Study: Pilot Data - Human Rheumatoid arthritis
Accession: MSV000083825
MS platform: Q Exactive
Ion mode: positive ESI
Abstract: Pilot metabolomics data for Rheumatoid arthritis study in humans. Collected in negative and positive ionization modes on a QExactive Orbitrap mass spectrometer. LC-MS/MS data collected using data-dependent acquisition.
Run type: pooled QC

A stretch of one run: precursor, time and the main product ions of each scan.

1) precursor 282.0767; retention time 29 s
68.002 5
210.055 11
238.087 62
252.102 7
282.077 100

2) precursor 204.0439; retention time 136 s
52.435 6
53.604 5
53.800 5
53.805 5
79.184 6
189.657 6
198.941 13
204.044 100

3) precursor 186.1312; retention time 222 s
52.066 5
61.011 24
62.990 9
75.026 15
77.006 7
78.919 7
79.021 41
83.086 7
84.960 15
88.868 6
89.087 6
93.037 47
95.016 23
107.052 14
117.959 7
145.105 19
163.115 100
181.126 10

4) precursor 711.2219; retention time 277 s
82.881 2
91.912 2
120.967 2
282.143 2
316.087 12
334.096 5
370.058 5
398.091 100
408.156 3
416.102 32
419.460 3
510.513 3

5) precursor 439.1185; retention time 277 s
67.897 1
135.829 1
196.892 1
203.127 1
276.091 2
298.076 5
316.086 33
328.086 5
334.096 13
346.096 3
360.077 4
370.059 6
388.073 2
398.091 100
416.102 38
439.115 2

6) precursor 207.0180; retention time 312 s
74.938 1
84.946 1
115.964 100
116.972 5
124.087 2
133.975 49
138.979 2
142.975 2
150.067 1
156.991 6
165.114 2
165.991 9
184.002 21

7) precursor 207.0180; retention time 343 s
102.956 1
115.964 100
116.972 5
124.087 1
133.975 45
138.980 2
142.975 2
156.991 5
165.991 10
184.002 19
207.019 1

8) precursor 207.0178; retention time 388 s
84.946 1
115.964 100
116.972 5
133.975 43
138.980 1
142.975 1
156.991 5
165.991 9
184.002 19

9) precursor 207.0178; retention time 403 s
74.938 1
84.946 1
115.964 100
116.972 5
133.975 43
138.980 2
142.975 1
156.991 4
165.991 8
184.002 18

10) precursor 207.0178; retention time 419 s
115.964 100
116.972 5
124.087 1
133.975 43
138.980 2
142.975 2
156.991 5
165.991 8
184.002 18

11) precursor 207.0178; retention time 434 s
74.938 1
102.956 1
115.964 100
116.972 4
124.087 2
133.975 42
138.980 2
142.975 1
156.991 5
165.991 8
184.002 17

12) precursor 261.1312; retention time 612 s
57.071 2
90.977 17
124.087 11
138.103 11
209.978 3
261.131 100

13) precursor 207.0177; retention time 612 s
83.061 2
84.946 1
102.956 1
115.964 100
116.972 5
124.087 3
133.975 42
138.980 2
142.975 1
148.087 2
156.991 5
165.114 3
165.991 9
166.118 1
184.002 18
207.018 1
